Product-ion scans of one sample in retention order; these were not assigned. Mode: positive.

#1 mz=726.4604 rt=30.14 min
mz = [230.8803,246.3052,250.2057,270.3207,297.9446,386.1942,395.4489,419.2062,431.1865,432.0734,473.5000,493.0772,499.4260,522.6669,538.2922,598.6965,608.8790,638.2829,640.4841,643.2500,644.5233,645.8576,652.8802,657.0282,657.9149,658.6755,664.1324,666.3644,668.5000,680.4316,683.5834,692.3660,708.4622,709.6091]
y = [80,337,438,356,91,166,295,103,771,259,42,380,273,268,205,312,151,235,299,43,999,122,68,145,315,318,181,998,47,729,41,422,788,157]

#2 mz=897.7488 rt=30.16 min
mz = [319.0646,321.3793,577.5842,579.9707,599.4971,601.5843,602.4656,610.4538,613.5640,614.3250,615.5780,616.4796,619.4974,626.9294,628.4911,639.4162,640.5622,641.4711,642.4839,643.0939,666.9480,669.1174,694.3345,726.3095,761.9051,765.0903,800.7938,813.4393,838.5155,840.2095]
y = [211,191,23,21,143,15,23,14,254,95,449,21,13,17,22,35,16,999,158,18,19,20,19,20,15,21,26,78,97,67]

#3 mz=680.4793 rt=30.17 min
mz = [212.1178,296.1631,311.0796,340.9444,359.3841,384.2863,385.1855,400.3614,401.2756,410.7147,483.9529,522.4604,530.9692,546.6470,550.2195,553.5334,555.6006,566.5372,567.3822,570.4890,579.5818,594.6212,595.3382,597.9027,600.4849,609.1371,613.7559,614.5565,621.2875,622.5106,623.4251,646.5305,650.5283,663.6233,664.2375,665.4916]
y = [360,283,158,199,318,189,384,90,101,163,143,117,298,494,120,700,993,134,79,226,128,166,152,464,395,106,207,385,177,999,677,268,146,133,744,379]

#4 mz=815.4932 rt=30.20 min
mz = [256.8672,275.1104,351.2041,397.2203,398.8733,430.8941,479.2372,502.3702,517.5749,525.1985,532.4003,558.0607,559.4328,563.9954,577.2772,579.6950,589.4352,611.5861,628.5999,640.3793,642.6239,656.5825,678.5012,689.2117,703.7104,710.4330,718.5576,734.8690,746.5964,754.2332,762.8726,779.3767,785.5544]
y = [22,30,19,58,23,50,43,28,36,33,84,55,124,78,445,174,999,52,58,27,22,53,32,28,73,48,64,20,76,57,41,91,23]

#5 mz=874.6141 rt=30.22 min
mz = [321.3648,322.2896,455.9488,498.4263,503.1977,549.7230,571.4801,573.6118,593.3685,601.7838,603.3337,616.6229,617.6393,661.5752,682.3458,686.6100,721.2825,724.4476,738.6996,768.3870,795.4445,805.4874,805.9925,806.9958,855.4326,865.0374]
y = [107,999,73,192,72,241,640,201,152,180,466,310,469,205,275,103,193,418,286,114,196,216,248,398,441,649]

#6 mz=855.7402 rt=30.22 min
mz = [347.2974,425.3818,426.6997,519.2432,551.4173,552.2976,573.2620,573.7766,574.4880,577.4290,578.5140,598.2796,599.4860,600.4904,621.3702,628.5500,669.7887,696.1939,704.5283,720.6927,738.4989,740.7134,764.8044,779.5726,788.0697,796.6294,810.3189,815.3447,821.3862,838.4979,841.0378]
y = [31,99,46,52,60,16,122,160,102,165,185,49,999,439,32,117,20,18,22,26,34,65,65,75,41,46,51,42,99,73,32]

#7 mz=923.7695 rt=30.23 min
mz = [319.2921,320.2453,321.1440,331.3079,355.2916,499.4904,585.6969,601.4478,603.6951,605.6525,613.4016,614.5569,617.5483,625.5322,626.4415,627.4179,628.9471,639.5300,640.4442,641.4330,642.0168,642.6401,650.4962,667.7495,715.6978,760.2794,768.3344,796.3896,798.5518,805.5820,806.5056,811.2625,840.3898,857.0433,864.2770,864.7957]
y = [340,28,51,36,14,42,16,14,76,46,25,39,11,30,11,152,45,809,67,999,25,31,16,20,20,14,33,11,36,59,15,21,36,82,66,56]

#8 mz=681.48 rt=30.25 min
mz = [311.3098,346.1516,360.3976,393.3205,405.0374,417.0779,425.3924,429.9449,431.1241,433.1932,442.4241,477.4343,479.2589,483.7876,508.4001,514.3683,527.1930,544.5214,556.2422,557.2507,561.2203,562.5908,581.2810,592.2776,608.0353,613.2957,616.6258,620.3628,621.3671,622.5128,628.3684,636.4506,644.1929,663.3785,664.3334,664.9382]
y = [93,63,60,26,43,49,74,91,33,26,102,169,57,63,69,27,148,88,53,134,143,44,33,110,50,144,38,31,311,56,95,145,39,128,999,38]

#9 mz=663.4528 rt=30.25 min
mz = [495.3133,496.2457,551.1362,552.2048,604.5909,606.4940,607.2201,608.2692]
y = [35,38,229,375,10,21,544,999]

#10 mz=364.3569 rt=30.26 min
mz = [107.0934,108.8675,111.1066,120.9644,122.9734,134.9871,136.9571,148.8871,151.0154,152.9083,156.1290,163.0319,165.1403,166.9789,168.0609,170.0786,176.9815,182.1877,184.1526,191.1551,195.0602,196.1559,199.0896,210.1468,224.1372,226.7732,227.9516,238.2605,240.0305,247.1775,265.2450,280.1153,282.2289,294.2404,308.1951,322.7762]
y = [45,30,25,18,18,53,11,75,13,24,12,53,10,38,12,13,74,80,11,17,14,150,13,117,110,30,26,104,11,273,146,78,999,130,125,19]

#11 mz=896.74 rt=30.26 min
mz = [293.1699,319.3132,383.4733,599.8085,611.5203,613.5026,614.0287,614.5461,638.8403,639.4246,645.6740,659.2878,760.5660,776.4490,811.4603,828.4594,836.5995,837.4681,838.5379,860.4253,869.6981]
y = [31,382,52,39,41,546,57,61,136,999,45,20,24,33,207,71,43,45,140,36,41]

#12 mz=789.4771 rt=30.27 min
mz = [341.3230,353.2380,435.0621,474.3897,481.6561,503.5000,532.6602,533.4144,551.2244,563.4869,564.0834,579.3745,591.3300,621.3713,628.2149,630.5981,653.4277,659.4706,666.1581,670.5990,720.4933,721.3740,725.7476,728.8189,729.6432,735.2313,745.2657,753.1472,758.8951,771.4657]
y = [11,43,15,15,27,16,25,12,158,999,11,54,25,21,20,15,30,21,13,20,91,11,26,43,43,26,43,14,15,23]

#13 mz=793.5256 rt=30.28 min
mz = [334.7905,362.3565,383.1898,487.1731,494.5388,511.3036,520.4254,537.1584,539.1819,553.4178,564.7307,570.9485,612.4940,620.9086,626.2753,631.8819,656.6476,663.5106,673.3477,675.4283,681.5417,687.5739,724.6199,725.4978,726.3865,732.6739,733.3488,735.2440]
y = [11,17,51,45,18,12,31,27,55,21,64,23,33,76,16,61,55,99,144,60,35,49,137,84,13,44,999,30]

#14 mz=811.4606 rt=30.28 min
mz = [270.8878,538.4818,555.1952,571.4357,583.2822,606.6321,637.6433,743.0515,750.6376,751.5688]
y = [18,19,464,13,999,11,12,15,19,29]

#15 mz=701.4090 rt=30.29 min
mz = [223.9106,292.1098,346.1573,362.7360,363.2969,421.3869,430.8688,445.2952,446.9571,457.5376,462.4734,474.3712,496.1186,524.1980,529.3031,554.2227,566.5956,567.1206,575.5051,582.4664,583.7874,588.0269,599.5659,606.1158,634.3920,639.4364,641.4541,658.5023,672.5477,684.6442]
y = [135,118,347,240,99,68,640,144,59,223,240,83,151,811,74,367,999,114,198,114,81,132,180,226,376,298,206,699,367,257]

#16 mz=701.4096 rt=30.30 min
mz = [212.0872,221.2019,321.0060,375.1954,391.3746,393.9454,432.4926,437.1322,457.4720,463.1447,474.3773,493.8287,504.3642,510.9818,524.9260,529.2811,547.0267,558.4688,564.9355,565.5760,572.3323,591.4512,618.3326,632.4198,632.9283,633.6625,643.7680,655.5675,658.6642,665.2007,670.9816,673.4507,677.0910,682.6145,683.5150,699.3900]
y = [149,94,66,77,72,75,121,299,129,186,70,137,123,107,306,99,93,177,300,99,98,190,382,115,133,67,133,295,89,323,286,71,93,248,999,103]

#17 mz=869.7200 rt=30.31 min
mz = [319.2456,377.3628,481.7805,551.4037,563.6544,572.9960,573.6104,595.0583,611.4933,612.6353,613.3582,706.4011,714.8713,743.3076,790.1410,809.5475,811.3833,816.3821,823.2657,851.7286]
y = [29,20,14,30,27,102,15,36,28,25,59,24,13,58,27,73,999,45,55,22]

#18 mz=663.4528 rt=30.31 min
mz = [212.7525,295.2830,386.1046,409.3838,423.4296,474.5079,496.5832,545.2227,550.9819,551.4938,552.3004,553.2378,577.6252,589.6733,596.0699,596.6567,605.4805,607.3221,608.3080,609.3409,611.5564,628.3174,646.5323,648.2585,649.4283]
y = [12,11,33,31,11,16,11,14,39,14,206,323,17,23,13,10,137,66,524,999,12,19,14,20,44]

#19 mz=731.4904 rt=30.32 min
mz = [215.2169,293.0833,307.9564,312.8331,320.2873,327.2048,409.1344,449.2961,459.9167,461.2780,509.3778,548.8317,552.1824,558.5459,567.7382,571.8674,574.5362,590.5946,596.5408,606.0102,614.0436,616.3364,630.4918,650.6337,651.7921,663.3334,664.6656,672.4277,685.3602,705.3037,714.7245]
y = [116,45,248,724,195,478,196,269,65,189,611,492,482,163,578,174,292,999,354,543,165,370,282,491,119,48,749,434,203,686,373]

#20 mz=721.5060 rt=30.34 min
mz = [227.0468,301.3741,365.7934,373.9638,406.3321,441.2716,469.3744,481.5826,541.2461,542.9857,546.9506,550.8762,562.9146,564.7888,574.5427,584.7374,592.3246,600.4501,601.4603,661.4956,662.6989,675.3915,677.2567,703.4839,704.0743]
y = [43,41,41,22,37,105,20,75,33,71,59,123,80,56,41,132,58,70,139,999,61,110,80,220,87]

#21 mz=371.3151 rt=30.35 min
mz = [110.9856,128.9604,141.1432,146.8785,189.2206,204.0939,217.0304,227.2139,232.1305,240.9230,254.8307,258.9545,278.2205,288.1521,290.1320,297.3000,301.3416,302.0587,302.9686,311.1734,314.2514,322.1974,325.0197,328.9173,330.3468,336.1471,343.0844,353.3275,354.1352,354.7725,355.2899]
y = [96,429,23,330,19,14,10,20,19,360,54,999,35,40,29,18,10,10,36,10,32,27,13,37,11,15,20,40,41,47,20]

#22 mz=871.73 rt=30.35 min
mz = [319.1953,320.2580,321.2537,533.1700,537.5538,552.4575,571.3905,587.4968,589.5635,593.4315,613.2644,613.7766,614.5180,615.6801,667.4575,699.0782,734.4786,735.9033,751.0651,803.5589,809.4962,811.4225,812.6451,813.2037,813.7332,825.5940,837.5390]
y = [177,53,33,99,64,199,94,42,65,999,111,27,257,329,124,54,101,58,52,61,67,582,46,283,235,131,43]

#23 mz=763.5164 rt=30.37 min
mz = [371.1983,393.3371,395.6768,422.9043,484.1365,490.8241,507.3249,508.6984,519.3245,523.2446,548.9639,579.6815,592.4822,597.3311,600.3048,602.7540,604.5017,607.3478,608.1393,621.2446,626.8801,643.6897,654.5601,655.5718,657.5055,662.2432,663.6931,689.4783,694.6367,703.3475,704.4232,705.4663,710.2390,717.6987,727.4983,745.3591]
y = [30,999,96,72,102,189,59,64,146,92,118,129,148,108,84,67,67,119,166,146,479,236,152,73,343,220,35,78,237,866,210,45,54,37,97,295]

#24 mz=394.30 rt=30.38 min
mz = [153.0490,169.9642,186.1118,190.9553,201.2481,213.0387,214.2018,216.0758,226.8656,227.9491,243.2129,244.1959,247.2171,247.9434,254.2812,259.0941,281.0779,282.1281,295.2789,296.2740,297.2039,302.0035,306.2371,312.3605,323.3311,326.9544,336.1112,341.2802,346.9377,347.7815,350.1441,352.4260,363.9421,366.9643,375.9849,377.1371]
y = [22,16,27,32,59,45,37,48,33,49,29,44,29,20,109,79,999,825,32,33,30,72,83,63,34,20,63,49,30,17,67,241,21,16,86,227]

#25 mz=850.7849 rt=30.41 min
mz = [355.1115,362.1132,482.4528,503.3941,551.3228,572.4424,576.3425,577.5331,580.3195,591.5917,613.4964,669.3300,714.9200,730.6546,741.7055,765.4649,790.2269,790.8939,833.6807]
y = [116,28,38,68,345,103,35,999,52,59,48,76,27,114,46,105,184,75,61]

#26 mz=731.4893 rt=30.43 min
mz = [357.3809,362.2837,377.3603,401.2500,491.2791,498.4195,511.2963,523.0397,547.0746,559.2888,562.6071,563.6113,594.8712,601.3713,607.3708,615.2842,635.4833,648.6535,657.3425,662.0701,662.6865,663.3038,670.9941,671.5044,673.2449,675.5698,684.6063,714.1365]
y = [74,55,83,27,157,80,139,76,124,57,52,102,342,102,101,98,164,189,176,131,378,999,132,224,95,104,57,160]

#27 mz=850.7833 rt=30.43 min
mz = [333.2803,381.0761,469.3238,472.2145,551.4551,570.8917,577.4921,578.3380,583.5848,585.5851,593.0595,594.4363,595.3191,611.3129,615.4156,647.6611,671.2317,683.5284,687.9957,725.8993,731.3337,766.0677,769.4019,773.3397,791.3492,792.4630,805.0836,821.4595,823.5720,833.8629,834.6292]
y = [33,45,81,85,85,84,464,693,35,110,47,71,72,110,42,37,55,29,60,152,60,60,47,38,999,37,102,38,47,58,20]

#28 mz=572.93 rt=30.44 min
mz = [237.1141,241.1531,295.1341,312.2412,316.8446,317.9251,318.8521,319.9103,358.8945,359.9613,393.0569,406.9135,410.8282,411.3798,417.4796,425.1470,446.9523,455.7702,456.9155,487.2076,489.5148,499.4789,509.4746,515.1064,522.1995,525.4124,525.9901,526.9655,544.5489,554.3201,555.2485]
y = [15,16,45,16,517,214,999,13,16,17,14,13,19,19,11,24,15,17,19,25,11,18,12,11,13,27,15,17,19,47,27]

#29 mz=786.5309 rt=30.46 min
mz = [358.2811,409.3242,432.6716,462.5229,501.0590,503.4904,514.7955,520.5598,523.5772,529.1434,530.0253,541.4282,551.2560,559.5032,568.1263,582.5943,607.1633,613.6163,615.0814,619.5812,633.7807,634.8091,644.7518,650.4476,655.7720,663.3818,678.5557,680.5821,702.1790,717.7635,719.1976,726.4266,728.5189,754.9248,768.5083,786.5270]
y = [62,93,98,155,78,138,183,105,71,178,160,121,92,176,144,127,138,370,66,218,72,180,172,338,170,641,237,221,119,101,69,108,172,292,349,999]

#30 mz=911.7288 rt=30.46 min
mz = [276.3438,319.2448,334.0276,433.2650,503.3308,599.3412,605.7430,613.5655,614.5311,615.4834,625.6660,626.5757,628.4587,640.7050,653.3766,654.1035,654.6689,655.5283,683.2318,692.6978,743.6220,761.6335,775.1833,795.0486,851.4222,852.7903,853.3015,866.7593,867.7502,875.5292,893.7763]
y = [65,87,59,100,78,115,94,933,963,392,151,120,510,69,224,122,344,999,72,76,72,100,168,53,174,50,134,104,92,50,197]

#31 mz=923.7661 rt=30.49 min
mz = [319.2564,363.0457,607.4410,627.3899,639.6212,640.4577,641.5611,686.4273,719.3466,761.1401,803.6771,807.7366,863.4949,887.7180]
y = [433,149,127,308,570,789,999,117,133,298,439,127,480,233]

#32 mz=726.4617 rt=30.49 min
mz = [399.3090,431.0516,432.0736,436.9506,443.2485,456.2500,469.3445,470.1993,501.3620,515.4214,522.8693,561.5027,599.4524,606.2460,620.4038,641.5834,644.1846,644.9713,657.6671,658.7704,665.9526,666.5542,667.8701,668.5000,680.9167,683.3669,690.2116,691.6186,707.7611,709.1634,721.1962]
y = [280,685,398,156,220,41,191,88,115,136,122,253,109,414,249,26,405,231,112,291,138,999,166,28,38,119,310,137,299,170,246]

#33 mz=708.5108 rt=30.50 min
mz = [361.0097,417.2583,436.8490,572.5680,588.4442,606.7165,607.3919,626.4929,640.5571,662.4879,663.2938,664.3126,665.3298,677.0212]
y = [13,13,32,19,20,14,209,18,85,39,999,10,97,16]

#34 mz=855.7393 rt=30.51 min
mz = [361.0818,475.9975,510.3179,559.5406,573.3525,577.5622,582.5312,585.1630,593.1692,598.5577,599.4547,601.0072,667.2811,685.4653,718.7187,719.7308,730.2660,739.3120,740.1563,740.9564,748.4972,755.6603,791.3475,793.4308,795.4102,799.4332,809.9757,819.2599,837.4432,837.9926]
y = [99,100,64,59,256,341,112,171,126,121,999,156,65,93,261,249,114,69,74,59,238,75,92,100,283,102,70,353,171,69]

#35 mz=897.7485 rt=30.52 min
mz = [319.2570,321.1262,528.0602,577.5092,599.6306,613.5108,614.6584,615.4858,616.3241,623.3387,625.4208,627.5211,640.6085,641.4553,642.5090,715.3385,720.1140,762.5764,782.4053,814.6962,830.9237,838.4413,838.9420,840.8323,852.9057]
y = [153,99,17,39,76,306,64,411,45,12,13,19,22,999,136,14,30,24,20,19,19,175,13,12,41]

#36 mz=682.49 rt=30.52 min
mz = [285.1445,312.0200,316.9538,329.8735,372.3331,411.1247,432.1488,445.5016,446.2199,464.4577,477.0334,509.0656,525.2931,539.7629,546.0878,546.6731,549.2278,552.5375,557.2894,565.0891,566.2524,573.2766,577.6946,585.2896,586.2018,600.5336,614.8226,619.5908,622.2628,623.4860,637.0000,637.7897,639.2791,646.8109,664.8439,665.5355]
y = [351,635,96,167,280,119,538,119,100,61,99,283,128,243,493,179,230,556,62,394,289,145,122,304,121,622,511,272,181,362,56,171,119,392,999,244]

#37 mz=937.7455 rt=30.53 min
mz = [320.3381,333.1989,360.3380,585.2648,616.9987,637.3615,639.4647,640.3849,653.6528,654.5940,800.1451,847.6719,877.5439,879.4520,891.4090,919.2089]
y = [53,81,61,144,55,47,470,999,412,522,54,67,290,57,77,134]

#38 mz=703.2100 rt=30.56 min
mz = [223.7539,224.9160,269.0341,282.1371,297.0056,321.0640,341.1351,342.0803,364.2815,391.3635,394.2019,395.1977,420.3643,429.1769,430.1107,430.7697,444.2336,444.8082,445.9150,498.5310,505.4897,519.4820,527.7018,545.3442,553.7436,566.6823,577.1165,581.4571,583.5563,611.3248,634.6393,635.2981,645.6799,659.1712,661.5959,667.4587]
y = [53,33,39,52,37,62,43,83,68,30,34,63,76,44,211,239,42,122,154,34,44,63,34,44,37,999,39,35,72,80,475,48,46,42,66,105]

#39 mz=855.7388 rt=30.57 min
mz = [462.9483,465.5338,507.2105,516.8265,551.3947,558.2642,560.4774,564.3657,571.4670,573.4583,574.4950,577.3737,578.3183,578.8569,599.4821,600.4581,691.7849,713.5345,718.7006,720.6761,754.4476,771.5063,774.6101,778.9632,788.6138,794.7123,798.5043,838.0878,838.6210,842.5451]
y = [18,35,33,30,148,40,40,16,64,234,44,568,139,17,999,108,56,134,52,23,94,52,23,23,178,70,83,42,43,196]

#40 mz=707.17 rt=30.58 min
mz = [251.0626,327.1989,343.1185,353.1792,357.4038,372.9639,385.7812,404.3500,436.2029,483.2043,502.9167,526.4991,539.1492,548.6006,549.1271,561.6542,562.3826,570.7072,580.7499,587.3829,588.7519,590.4893,591.7690,608.3004,625.2148,646.6761,647.3871,648.9167,660.3880,663.2411,664.4529,666.7534,679.1095,688.1368,689.2573,698.4310]
y = [216,514,50,114,78,67,51,257,48,83,15,178,227,157,31,89,38,29,141,55,133,159,187,195,40,134,471,25,158,999,56,89,108,233,245,457]

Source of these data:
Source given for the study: sea water
Mass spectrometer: TSQ Vantage (Thermo Scientific)
Method: reverse phase LC, TSQ Vantage SRM, ESI
Setting: coastal bay, surface water
Material: surface seawater
Project: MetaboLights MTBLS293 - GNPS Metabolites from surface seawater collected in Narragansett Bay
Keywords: sea water
